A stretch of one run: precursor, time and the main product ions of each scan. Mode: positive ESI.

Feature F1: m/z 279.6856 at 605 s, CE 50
58.065 | 100
135.019 | 43
142.889 | 42
180.215 | 49
222.775 | 49

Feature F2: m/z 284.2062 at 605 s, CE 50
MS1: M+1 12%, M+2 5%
67.308 | 79
84.501 | 82
116.080 | 85
134.600 | 100
139.897 | 95
146.416 | 81
173.745 | 92

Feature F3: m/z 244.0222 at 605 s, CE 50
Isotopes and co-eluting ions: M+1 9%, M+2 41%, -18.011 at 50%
83.227 | 64
159.007 | 100
194.824 | 63

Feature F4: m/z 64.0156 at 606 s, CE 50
47.061 | 83
48.266 | 100
49.504 | 84
50.093 | 87

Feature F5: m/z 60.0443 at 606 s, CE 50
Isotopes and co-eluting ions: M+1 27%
42.034 | 2
43.018 | 36
55.925 | 1
60.044 | 100

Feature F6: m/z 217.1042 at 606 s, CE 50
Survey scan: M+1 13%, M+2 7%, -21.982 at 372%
83.196 | 69
217.103 | 100

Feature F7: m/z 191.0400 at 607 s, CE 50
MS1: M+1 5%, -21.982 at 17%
60.081 | 62
129.075 | 52
178.997 | 47
191.040 | 100

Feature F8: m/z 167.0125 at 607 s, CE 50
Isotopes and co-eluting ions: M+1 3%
56.289 | 10
71.572 | 13
84.960 | 100
132.287 | 12

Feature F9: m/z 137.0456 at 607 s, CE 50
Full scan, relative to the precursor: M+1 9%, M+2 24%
60.469 | 9
64.680 | 9
72.347 | 11
77.748 | 10
86.706 | 12
137.046 | 100

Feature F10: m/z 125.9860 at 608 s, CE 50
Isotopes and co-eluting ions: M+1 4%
44.201 | 23
44.692 | 22
47.146 | 23
50.743 | 27
66.716 | 25
76.640 | 25
88.234 | 26
108.044 | 100

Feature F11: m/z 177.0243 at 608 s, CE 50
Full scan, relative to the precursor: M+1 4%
40.374 | 40
47.103 | 53
68.536 | 43
107.486 | 41
159.999 | 76
177.024 | 100

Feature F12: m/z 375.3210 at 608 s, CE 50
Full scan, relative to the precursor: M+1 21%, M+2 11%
62.242 | 100
66.115 | 85
98.381 | 98
119.788 | 83
121.684 | 85

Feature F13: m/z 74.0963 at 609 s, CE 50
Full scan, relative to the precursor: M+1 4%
46.065 | 11
74.096 | 100

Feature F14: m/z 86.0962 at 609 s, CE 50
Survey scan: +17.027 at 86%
44.049 | 35
86.097 | 100

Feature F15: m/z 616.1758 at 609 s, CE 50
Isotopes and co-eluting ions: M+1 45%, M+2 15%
176.793 | 22
497.143 | 60
498.150 | 84
557.161 | 100
616.177 | 84

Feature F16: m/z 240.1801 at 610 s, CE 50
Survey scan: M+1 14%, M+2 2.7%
154.388 | 100

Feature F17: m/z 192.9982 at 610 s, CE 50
48.469 | 100
52.390 | 81
60.107 | 86
94.190 | 91
99.205 | 78
103.876 | 86

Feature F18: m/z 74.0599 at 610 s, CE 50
46.065 | 100
74.060 | 6

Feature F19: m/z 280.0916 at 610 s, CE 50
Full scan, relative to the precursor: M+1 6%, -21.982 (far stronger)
86.097 | 33
104.107 | 73
221.019 | 100
224.029 | 28
234.251 | 28
247.993 | 27

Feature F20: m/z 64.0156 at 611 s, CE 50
44.363 | 76
45.835 | 82
46.313 | 77
48.708 | 73
49.058 | 74
58.771 | 100

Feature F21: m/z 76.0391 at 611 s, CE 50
43.966 | 100

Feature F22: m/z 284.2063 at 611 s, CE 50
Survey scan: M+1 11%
86.096 | 100
125.000 | 82
170.082 | 64
183.199 | 68

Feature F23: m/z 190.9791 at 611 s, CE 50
59.981 | 58
60.081 | 100
88.991 | 69
106.860 | 61
159.177 | 60
181.057 | 69

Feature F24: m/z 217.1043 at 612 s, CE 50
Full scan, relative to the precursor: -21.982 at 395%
51.000 | 35
54.997 | 39
65.652 | 35
80.726 | 50
102.405 | 39
117.315 | 39
217.105 | 100

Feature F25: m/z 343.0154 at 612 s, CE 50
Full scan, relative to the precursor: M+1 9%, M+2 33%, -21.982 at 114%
70.082 | 87
228.973 | 100
302.223 | 93
336.066 | 94
340.766 | 96

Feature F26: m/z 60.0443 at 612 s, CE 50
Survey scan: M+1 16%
42.034 | 3
43.018 | 36
57.063 | 1
60.044 | 100

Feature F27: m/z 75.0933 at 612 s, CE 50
46.065 | 73
47.068 | 100
56.050 | 21
57.688 | 23

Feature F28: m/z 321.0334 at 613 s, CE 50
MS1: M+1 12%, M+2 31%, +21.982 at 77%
55.615 | 35
114.981 | 39
144.991 | 100
150.564 | 37
163.001 | 63
236.602 | 39

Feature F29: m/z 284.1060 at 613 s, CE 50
86.096 | 85
101.041 | 65
125.000 | 75
184.073 | 100
284.106 | 76

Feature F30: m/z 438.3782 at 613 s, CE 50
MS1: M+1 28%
54.901 | 100
61.061 | 84
89.910 | 79
160.022 | 94
234.068 | 97

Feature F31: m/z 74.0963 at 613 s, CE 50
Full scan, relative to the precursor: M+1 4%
46.065 | 11
74.096 | 100

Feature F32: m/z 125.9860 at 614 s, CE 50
55.054 | 30
66.557 | 31
72.424 | 29
108.044 | 100

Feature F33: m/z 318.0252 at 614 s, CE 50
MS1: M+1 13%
56.541 | 94
61.785 | 88
91.759 | 100

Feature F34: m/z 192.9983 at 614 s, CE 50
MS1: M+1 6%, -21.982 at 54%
53.553 | 100
165.834 | 97

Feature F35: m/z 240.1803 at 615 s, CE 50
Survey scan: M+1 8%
51.573 | 94
52.632 | 96
53.093 | 96
65.654 | 100
225.298 | 91

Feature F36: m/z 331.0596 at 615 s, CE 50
53.301 | 38
64.703 | 42
96.332 | 36
111.647 | 42
177.024 | 100
234.207 | 39
252.002 | 39

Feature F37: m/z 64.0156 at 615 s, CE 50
40.304 | 83
41.555 | 94
43.513 | 94
46.761 | 96
47.507 | 77
47.863 | 83
48.277 | 86
48.506 | 81
48.560 | 85
49.070 | 86
50.032 | 82
50.711 | 84
50.908 | 93
50.999 | 86
51.019 | 100
51.387 | 80
54.687 | 83
56.019 | 75
56.038 | 78
56.617 | 80
56.681 | 80
60.940 | 92

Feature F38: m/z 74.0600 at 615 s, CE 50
46.065 | 100
74.060 | 5

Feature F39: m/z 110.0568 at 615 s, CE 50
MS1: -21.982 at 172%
52.580 | 10
63.048 | 100
65.152 | 10
92.046 | 15
94.659 | 10
110.060 | 31

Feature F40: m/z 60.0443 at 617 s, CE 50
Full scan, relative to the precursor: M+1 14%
42.034 | 4
43.018 | 34
60.044 | 100

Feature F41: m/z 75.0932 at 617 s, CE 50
43.933 | 26
45.256 | 26
46.065 | 98
47.068 | 100
47.131 | 34
59.455 | 28
62.691 | 27

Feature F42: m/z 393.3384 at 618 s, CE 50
67.056 | 17
99.115 | 16
101.929 | 16
251.167 | 33
322.252 | 100
348.192 | 16

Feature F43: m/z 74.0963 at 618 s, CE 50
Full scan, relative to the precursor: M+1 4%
46.065 | 11
74.096 | 100

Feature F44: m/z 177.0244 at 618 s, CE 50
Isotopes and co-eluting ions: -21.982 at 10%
58.230 | 74
88.823 | 74
96.091 | 67
104.523 | 66
114.782 | 84
163.516 | 64
177.025 | 100

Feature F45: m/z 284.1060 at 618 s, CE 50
50.407 | 83
52.198 | 91
66.342 | 92
101.845 | 93
284.106 | 100

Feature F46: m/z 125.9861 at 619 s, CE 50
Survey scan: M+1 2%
43.985 | 23
84.960 | 32
108.045 | 100

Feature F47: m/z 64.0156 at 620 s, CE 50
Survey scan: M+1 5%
47.838 | 85
52.716 | 100

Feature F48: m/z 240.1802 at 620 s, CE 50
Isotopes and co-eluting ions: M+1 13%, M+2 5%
135.334 | 100
184.340 | 94

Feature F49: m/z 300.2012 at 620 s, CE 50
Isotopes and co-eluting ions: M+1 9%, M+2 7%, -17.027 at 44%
56.055 | 100
103.354 | 81
225.656 | 94

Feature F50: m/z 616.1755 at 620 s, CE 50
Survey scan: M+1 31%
76.970 | 25
117.905 | 19
123.838 | 20
206.989 | 23
235.253 | 24
366.957 | 21
373.825 | 21
457.424 | 24
476.899 | 22
497.148 | 39
498.150 | 73
557.161 | 88
616.173 | 100

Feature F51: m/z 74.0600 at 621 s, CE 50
46.065 | 100

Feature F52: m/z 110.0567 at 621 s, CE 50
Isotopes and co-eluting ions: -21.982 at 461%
45.536 | 23
62.655 | 22
63.048 | 100
65.862 | 22
95.975 | 22
110.060 | 79

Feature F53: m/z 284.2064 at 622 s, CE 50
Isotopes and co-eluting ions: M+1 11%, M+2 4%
51.364 | 94
74.730 | 96
99.094 | 100
111.561 | 99
112.417 | 90
154.597 | 85
231.391 | 88

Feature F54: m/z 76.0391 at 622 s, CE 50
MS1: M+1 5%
69.932 | 56
76.039 | 100

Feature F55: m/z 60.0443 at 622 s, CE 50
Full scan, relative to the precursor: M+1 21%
42.034 | 2
43.018 | 35
60.044 | 100

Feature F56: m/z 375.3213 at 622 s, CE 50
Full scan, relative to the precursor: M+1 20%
197.362 | 88
368.452 | 100

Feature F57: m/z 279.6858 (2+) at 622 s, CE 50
94.767 | 48
97.212 | 47
136.890 | 42
206.150 | 62
216.007 | 61
279.686 | 100

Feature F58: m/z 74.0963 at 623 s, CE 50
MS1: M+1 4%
46.065 | 11
74.096 | 100

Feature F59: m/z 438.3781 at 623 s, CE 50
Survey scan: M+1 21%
76.904 | 89
174.183 | 96
223.820 | 92
370.038 | 94
436.166 | 100

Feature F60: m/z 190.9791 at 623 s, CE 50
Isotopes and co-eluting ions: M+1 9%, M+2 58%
48.767 | 78
69.403 | 89
107.181 | 100

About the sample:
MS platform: Thermo Orbitrap Exploris 240
Sample: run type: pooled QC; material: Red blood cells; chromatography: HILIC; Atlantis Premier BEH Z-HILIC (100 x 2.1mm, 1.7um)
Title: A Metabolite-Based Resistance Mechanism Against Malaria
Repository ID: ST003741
